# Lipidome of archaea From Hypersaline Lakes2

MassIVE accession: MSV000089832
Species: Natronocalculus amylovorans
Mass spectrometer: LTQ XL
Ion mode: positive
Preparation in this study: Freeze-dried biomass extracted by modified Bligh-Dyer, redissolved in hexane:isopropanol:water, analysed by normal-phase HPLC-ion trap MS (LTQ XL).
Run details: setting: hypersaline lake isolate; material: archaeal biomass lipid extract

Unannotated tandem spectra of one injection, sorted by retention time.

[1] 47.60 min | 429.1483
234.9247: 27
268.9678: 2
336.1589: 10
337.1696: 2
338.2269: 15
339.2886: 4
356.2151: 6
366.1456: 8
381.9396: 20
384.1649: 100
385.0850: 16
392.9063: 2
408.9857: 5
409.9913: 4
411.1013: 17
411.9333: 24
412.9908: 5
426.9511: 9

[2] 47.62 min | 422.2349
86.1151: 28
127.0783: 3
127.9379: 6
166.9204: 5
180.8349: 3
199.1543: 4
210.1381: 5
238.9494: 14
240.0319: 5
258.0622: 5
271.1937: 4
277.0897: 5
303.1276: 4
306.0198: 3
320.9711: 4
322.0773: 4
349.1286: 4
355.0996: 4
360.2964: 7
361.1124: 19
361.9082: 9
363.0263: 19
365.4346: 3
374.7265: 9
376.0101: 28
376.9580: 13
380.0056: 8
385.2988: 6
386.9829: 6
387.7635: 5
392.1918: 4
403.4699: 25
404.8297: 54
406.1900: 8
413.3394: 9
420.0890: 100

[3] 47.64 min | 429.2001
234.9610: 18
336.0583: 7
337.1102: 2
338.2578: 13
356.0201: 6
366.0971: 7
381.9641: 16
383.9953: 100
385.0772: 16
392.9948: 2
408.9602: 5
409.9672: 3
411.0748: 16
411.9556: 18
412.8983: 3
426.9151: 7

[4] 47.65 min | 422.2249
133.0574: 3
148.8696: 4
166.8506: 10
194.2132: 4
195.0008: 4
212.1041: 4
223.0187: 4
239.0047: 16
285.0411: 5
293.2257: 4
303.2806: 4
312.1841: 5
320.8491: 4
335.3666: 6
336.2100: 8
338.2220: 4
341.1637: 6
357.2517: 3
359.1620: 4
359.9736: 5
360.8562: 14
361.9903: 4
363.0373: 11
365.1936: 4
375.3435: 3
376.3700: 22
377.1443: 5
385.0497: 14
385.8708: 9
386.9589: 7
402.2225: 33
403.1130: 30
404.0517: 20
405.0357: 54
414.2186: 6
420.0611: 100

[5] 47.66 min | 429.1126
235.0614: 25
268.9568: 2
336.1840: 11
337.1603: 3
338.2404: 13
339.1937: 4
356.0754: 7
366.1096: 7
382.0439: 18
383.4198: 17
384.0515: 100
385.0074: 23
408.8203: 6
410.0603: 4
411.0750: 17
411.8801: 23
412.8562: 4
426.9245: 10

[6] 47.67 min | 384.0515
336.2041: 11
337.1000: 3
338.1524: 100
339.2203: 14

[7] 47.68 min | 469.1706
249.0293: 17
250.8390: 41
254.9301: 3
257.0010: 4
272.8820: 4
274.6936: 3
283.0925: 4
338.2453: 6
384.0346: 100
385.0855: 19
406.9525: 4
408.0792: 3
408.9942: 4
410.8550: 2
412.8099: 6
413.9541: 3
414.9930: 4
422.0975: 10
422.9166: 6
424.7867: 2
430.8925: 59
432.0091: 23
432.9247: 20
433.9261: 5
435.0625: 4
448.9833: 21
450.1938: 19
451.0826: 38
452.0732: 17
452.9872: 14
467.0652: 28

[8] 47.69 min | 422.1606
126.8527: 4
149.1348: 5
150.0985: 6
166.9948: 4
171.2077: 3
210.8943: 3
217.0207: 3
239.0637: 27
275.8246: 6
354.8078: 11
357.3279: 10
358.6847: 3
359.6929: 5
360.9541: 17
361.9886: 7
362.9745: 18
364.1570: 4
366.9318: 3
374.0858: 9
374.9296: 15
375.9658: 9
377.0841: 9
378.0507: 4
384.9796: 9
385.7820: 4
393.9964: 4
402.2959: 10
403.1075: 46
403.8546: 18
405.0593: 62
406.2384: 4
411.7216: 8
413.4033: 3
414.8112: 6
420.1400: 85
422.1649: 100

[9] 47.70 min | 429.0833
234.8665: 23
336.2121: 9
337.1130: 2
338.1248: 14
339.2394: 3
356.0534: 4
366.0911: 7
381.9872: 14
383.9869: 100
385.0374: 16
408.9810: 7
409.9536: 3
410.9125: 11
411.8471: 23
413.0553: 3
426.9650: 9

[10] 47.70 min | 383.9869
336.2136: 10
338.1197: 100
339.1740: 13

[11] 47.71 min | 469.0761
234.9929: 3
249.0911: 21
250.0464: 6
251.0051: 39
255.0854: 6
256.9344: 4
258.9294: 3
272.9594: 7
283.0948: 9
338.1354: 8
356.0866: 2
382.0606: 4
382.8260: 3
383.9762: 100
385.0260: 18
392.7625: 4
400.4826: 4
406.8903: 3
407.9886: 4
409.0193: 7
410.0885: 2
413.0405: 9
414.8430: 4
422.0453: 10
422.9038: 7
430.8488: 80
431.8159: 30
432.9503: 26
433.9303: 5
435.0721: 3
448.8860: 31
449.8428: 18
451.0199: 52
452.1040: 19
453.0504: 12
466.9974: 24

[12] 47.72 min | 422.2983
113.1161: 3
122.8848: 3
126.9979: 5
148.9571: 3
149.9044: 3
167.0720: 3
170.8537: 5
194.9617: 2
208.8071: 4
211.2631: 3
216.9516: 3
235.0184: 4
239.2084: 18
274.9465: 4
293.1379: 3
319.0231: 3
336.8592: 3
346.0537: 3
352.9283: 9
360.0165: 7
360.9543: 11
362.3790: 7
363.0819: 15
364.0679: 4
374.8322: 24
376.0324: 8
376.9137: 8
384.8126: 8
386.2682: 5
387.1819: 12
393.0718: 3
402.8156: 61
404.0317: 21
404.9826: 41
406.3303: 5
420.0137: 100
